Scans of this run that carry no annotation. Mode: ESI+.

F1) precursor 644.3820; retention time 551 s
mz,intensity
59.048,452
278.252,515
295.161,326
460.187,999
472.230,347
475.006,526
479.283,768
494.984,368
604.369,326
626.321,568

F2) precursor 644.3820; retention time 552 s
mz,intensity
87.045,530
244.061,484
332.271,530
357.150,469
402.942,500
437.983,999
479.238,666
545.178,575
603.192,500
615.183,469

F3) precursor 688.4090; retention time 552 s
mz,intensity
133.087,673
434.240,734
497.218,469
536.684,530
573.206,591
593.377,591
609.130,510
632.538,612
652.149,999
680.214,918

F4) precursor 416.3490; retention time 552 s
mz,intensity
109.084,101
121.098,101
216.923,185
297.276,999
297.289,704
298.277,145
334.844,147
335.175,122
376.279,119
398.342,101

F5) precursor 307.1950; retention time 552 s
mz,intensity
131.081,886
135.004,422
151.114,352
163.114,464
193.002,999
208.110,619
230.178,366
247.056,577
275.092,394
290.117,703

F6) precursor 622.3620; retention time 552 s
mz,intensity
349.134,238
393.208,325
422.290,284
436.215,417
446.694,313
474.326,249
604.005,319
605.388,244
605.428,226
622.370,999

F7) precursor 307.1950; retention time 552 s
mz,intensity
98.984,281
105.073,170
140.000,176
150.139,215
156.079,176
176.105,196
181.094,196
184.888,287
207.111,281
290.109,999

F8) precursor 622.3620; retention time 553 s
mz,intensity
158.915,999
263.993,742
388.094,828
405.219,799
502.305,913
505.345,799
532.837,771
555.325,999
564.334,913
590.041,942

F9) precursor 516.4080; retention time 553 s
mz,intensity
201.125,303
233.134,429
250.992,444
303.160,807
352.142,348
353.132,999
394.163,585
471.216,363
498.425,355
507.863,474

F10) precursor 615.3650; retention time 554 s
mz,intensity
59.053,131
113.070,167
115.076,183
221.149,187
303.066,167
377.238,131
394.366,163
417.224,139
467.996,999
575.206,163

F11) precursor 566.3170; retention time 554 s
mz,intensity
197.131,571
198.049,835
269.206,632
282.233,856
379.673,999
405.134,815
411.243,612
453.238,815
469.059,673
524.266,591

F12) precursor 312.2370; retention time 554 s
mz,intensity
67.059,301
109.065,336
111.050,283
115.058,292
142.099,468
145.069,256
167.077,389
271.218,751
272.206,301
296.067,999

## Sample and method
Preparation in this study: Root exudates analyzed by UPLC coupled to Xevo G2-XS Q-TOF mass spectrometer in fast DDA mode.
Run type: pooled QC
Dataset: CoverCrop RootExudates LCMS/MS DDA
MassIVE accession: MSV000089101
